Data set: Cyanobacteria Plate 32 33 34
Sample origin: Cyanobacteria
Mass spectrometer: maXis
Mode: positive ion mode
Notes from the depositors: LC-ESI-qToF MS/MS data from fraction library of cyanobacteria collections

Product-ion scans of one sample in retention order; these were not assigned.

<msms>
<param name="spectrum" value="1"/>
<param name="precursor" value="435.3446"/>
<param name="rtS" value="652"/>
<mass>435.344</mass>
<ab>100</ab>
</msms>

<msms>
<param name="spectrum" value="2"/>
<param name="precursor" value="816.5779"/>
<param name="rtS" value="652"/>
<mass>816.576 812.773 799.555 589.477 421.332 401.213 129.053 111.041</mass>
<ab>30 28 28 48 87 42 100 55</ab>
</msms>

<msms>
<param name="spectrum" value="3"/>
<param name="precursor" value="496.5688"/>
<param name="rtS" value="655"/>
<mass>496.571 494.565 494.515 457.339 381.797 268.113 254.101 158.972</mass>
<ab>21 100 8 6 7 10 13 4</ab>
</msms>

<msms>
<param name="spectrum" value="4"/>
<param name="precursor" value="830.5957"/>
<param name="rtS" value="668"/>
<mass>830.600 828.718 813.569 709.395 416.243 341.270 327.247 215.127 183.102 129.055</mass>
<ab>100 47 40 35 51 53 64 42 61 99</ab>
</msms>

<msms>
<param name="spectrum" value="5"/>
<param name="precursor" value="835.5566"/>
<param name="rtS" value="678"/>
<mass>835.556 709.415 563.354 509.310 495.295</mass>
<ab>100 1 1 1 1</ab>
</msms>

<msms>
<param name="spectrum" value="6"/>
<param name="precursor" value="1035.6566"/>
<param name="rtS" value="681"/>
<mass>1035.659 1031.716 327.258</mass>
<ab>100 7 8</ab>
</msms>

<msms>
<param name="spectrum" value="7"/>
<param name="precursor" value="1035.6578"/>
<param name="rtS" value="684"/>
<mass>1035.655 1033.710 1032.734 539.253</mass>
<ab>100 4 6 5</ab>
</msms>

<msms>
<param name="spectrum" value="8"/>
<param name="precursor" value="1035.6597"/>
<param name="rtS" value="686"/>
<mass>1035.659 1032.707 1031.711 871.573</mass>
<ab>100 3 3 2</ab>
</msms>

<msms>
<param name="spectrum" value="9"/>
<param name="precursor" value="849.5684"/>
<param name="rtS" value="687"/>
<mass>849.568 847.611 847.548 723.433 342.271 311.293 129.054</mass>
<ab>100 2 3 3 2 2 3</ab>
</msms>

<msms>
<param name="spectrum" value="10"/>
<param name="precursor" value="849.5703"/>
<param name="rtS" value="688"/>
<mass>849.570 847.682 723.428 509.303 342.273 311.290</mass>
<ab>100 1 3 3 2 2</ab>
</msms>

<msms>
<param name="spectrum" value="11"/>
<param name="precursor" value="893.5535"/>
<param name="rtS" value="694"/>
<mass>893.552 616.246 615.256 541.244 540.245 539.242 538.231</mass>
<ab>37 2 5 8 28 100 2</ab>
</msms>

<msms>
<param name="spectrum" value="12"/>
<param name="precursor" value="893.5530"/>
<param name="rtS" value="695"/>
<mass>893.554 616.253 615.255 583.237 570.264 541.251 540.243 539.240</mass>
<ab>30 3 5 4 3 7 37 100</ab>
</msms>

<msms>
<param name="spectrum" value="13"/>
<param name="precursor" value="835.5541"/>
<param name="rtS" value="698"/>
<mass>835.554 496.300</mass>
<ab>100 6</ab>
</msms>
